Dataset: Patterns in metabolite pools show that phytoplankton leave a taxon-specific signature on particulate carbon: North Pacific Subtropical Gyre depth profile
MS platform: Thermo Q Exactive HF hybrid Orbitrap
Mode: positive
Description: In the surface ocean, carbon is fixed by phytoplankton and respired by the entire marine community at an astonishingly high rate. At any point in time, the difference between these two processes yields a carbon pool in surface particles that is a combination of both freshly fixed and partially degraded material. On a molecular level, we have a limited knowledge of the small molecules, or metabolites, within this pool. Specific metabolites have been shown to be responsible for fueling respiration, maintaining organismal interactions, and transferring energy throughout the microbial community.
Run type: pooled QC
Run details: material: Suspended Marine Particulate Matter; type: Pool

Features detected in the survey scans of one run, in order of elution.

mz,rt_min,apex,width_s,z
145.050,5.61,7.8e4,3,-
110.060,5.61,7.7e4,2,-
143.034,5.61,7.7e4,1,-
438.234,5.61,7.2e4,2,-
296.141,5.61,6.8e4,3,-
213.018,5.61,5.2e4,2,-
415.158,5.62,1.9e5,3,1
656.350,5.62,1.4e5,3,2
604.318,5.62,9.5e4,3,1
393.176,5.62,5.6e4,2,-
342.191,5.63,6.2e4,3,-
137.065,5.63,4.8e4,4,-
156.991,5.63,4.1e5,2,-
123.046,5.63,8.9e4,2,-
243.088,5.65,1.0e5,2,-
249.095,5.65,6.8e4,3,-
453.344,5.68,1.7e5,2,1
498.402,5.68,6.9e4,2,-
227.176,5.68,5.4e4,2,-
475.326,5.68,5.2e4,2,-
156.991,5.68,6.3e5,3,-
303.884,5.68,3.5e5,1,-
170.469,5.68,1.6e5,1,-
190.983,5.68,1.3e5,2,-
287.397,5.68,1.1e5,1,-
275.889,5.68,8.2e4,2,-
508.829,5.68,7.3e4,2,-
338.218,5.68,4.8e4,2,-
131.035,5.68,4.8e4,15,-
438.234,5.69,6.8e4,3,-
410.203,5.70,1.9e5,2,1
415.158,5.70,1.8e5,2,1
393.176,5.70,5.1e4,2,-
123.046,5.72,9.1e4,2,-
156.991,5.74,5.1e5,3,-
303.884,5.74,2.5e5,1,-
352.197,5.74,2.2e5,3,1
170.469,5.74,1.6e5,3,-
357.152,5.74,1.1e5,2,-
190.983,5.74,1.0e5,1,-
94.546,5.74,9.9e4,9,-
141.047,5.75,2.1e5,2,-
286.201,5.75,7.3e4,5,-
683.806,5.76,4.9e4,2,2
123.046,5.78,9.4e4,3,-
591.265,5.78,4.8e4,14,-
156.991,5.78,3.4e5,4,-
111.021,5.79,5.3e5,4,-
358.270,5.79,4.7e4,3,-
494.297,5.80,6.1e4,11,1
487.219,5.80,6.1e4,3,-
352.166,5.81,5.1e4,3,-
479.179,5.82,1.7e5,3,1
220.133,5.82,4.8e4,3,-
127.039,5.83,2.8e5,1,-
141.047,5.83,2.2e5,1,-
189.055,5.84,7.4e4,4,-
492.281,5.85,4.6e4,4,-
94.546,5.85,1.0e5,3,-
127.039,5.86,6.8e5,1,-
141.047,5.86,5.8e5,1,-
126.055,5.86,1.2e5,1,-
111.044,5.86,1.1e5,2,-
96.045,5.86,1.0e5,1,-
110.060,5.86,8.9e4,1,-
215.090,5.86,8.1e4,4,-
145.050,5.86,7.3e4,2,-
112.076,5.86,6.9e4,2,-
207.143,5.87,5.0e4,2,-
123.046,5.88,1.5e5,8,-
344.863,5.89,2.3e5,4,-
269.912,5.89,2.1e5,4,-
362.348,5.89,2.0e5,4,-
102.533,5.89,1.9e5,246,-
287.898,5.89,1.3e5,4,-
260.001,5.89,9.0e4,5,-
324.350,5.89,6.4e4,3,-
141.014,5.89,5.4e4,18,-
158.961,5.89,7.5e5,6,-
111.522,5.89,7.4e5,5,-
228.933,5.89,7.2e5,4,-
190.983,5.89,6.7e5,4,2
275.889,5.89,6.5e5,4,-
186.981,5.89,6.4e5,5,-
132.035,5.89,5.6e5,5,-
215.983,5.89,5.3e5,4,-
494.812,5.89,4.7e5,4,1
90.507,5.89,4.3e5,4,-
144.982,5.89,4.2e5,6,1
302.886,5.89,3.9e5,4,2
322.400,5.89,3.3e5,4,-
536.824,5.89,3.3e5,4,-
490.818,5.89,3.1e5,4,1
286.399,5.89,3.0e5,4,-
133.530,5.89,2.8e5,6,-
112.520,5.89,2.6e5,4,-
304.385,5.89,2.5e5,4,2
325.348,5.89,2.4e5,2,-
186.956,5.89,2.4e5,7,-
197.993,5.89,2.4e5,6,-
